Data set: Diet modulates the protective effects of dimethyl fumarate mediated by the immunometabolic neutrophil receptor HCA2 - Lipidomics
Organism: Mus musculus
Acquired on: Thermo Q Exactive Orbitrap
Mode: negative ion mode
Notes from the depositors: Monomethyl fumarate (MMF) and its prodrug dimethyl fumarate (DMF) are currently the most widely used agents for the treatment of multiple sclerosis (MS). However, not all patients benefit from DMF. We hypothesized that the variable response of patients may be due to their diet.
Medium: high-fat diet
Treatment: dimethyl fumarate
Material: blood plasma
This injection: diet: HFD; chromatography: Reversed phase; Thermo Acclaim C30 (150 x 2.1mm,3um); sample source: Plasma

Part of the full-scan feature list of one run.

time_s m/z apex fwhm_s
611 786.5314 2.6e5 14
611 826.5982 2.2e5 16
611 910.5758 2.0e5 33
611 1517.1155 2.0e5 13
611 984.5270 1.9e5 24
611 1596.1568 1.9e5 13
611 1692.1712 1.9e5 21
611 1674.1734 1.8e5 13
611 1110.5476 1.5e5 13
611 1558.1216 1.5e5 17
611 1633.1977 1.5e5 13
611 1747.1572 1.2e5 21
611 1789.1213 1.0e5 13
611 978.5653 9.6e4 26
611 702.5455 9.1e4 19
611 1811.1486 8.8e4 29
614 974.5726 6.6e5 17
614 1058.5552 4.9e5 14
614 293.1757 4.3e5 18
614 1042.5602 3.3e5 17
614 1664.1801 2.8e5 21
614 1758.1570 2.5e5 24
614 1126.5428 2.5e5 14
614 1650.1861 2.5e5 21
614 1000.5224 2.3e5 14
614 1532.1056 2.2e5 13
614 1032.5395 2.1e5 29
614 1732.1617 2.0e5 21
614 1068.5104 1.9e5 11
614 1800.1530 1.6e5 17
614 1763.1517 1.5e5 18
614 845.5655 1.3e5 16
614 936.5958 1.1e5 26
614 1700.1888 1.0e5 14
614 1120.5023 9.6e4 13
614 1815.1493 8.3e4 18
617 752.5248 6.7e5 14
617 816.5192 4.0e5 27
617 832.5509 2.4e5 24
617 775.5401 1.7e5 29
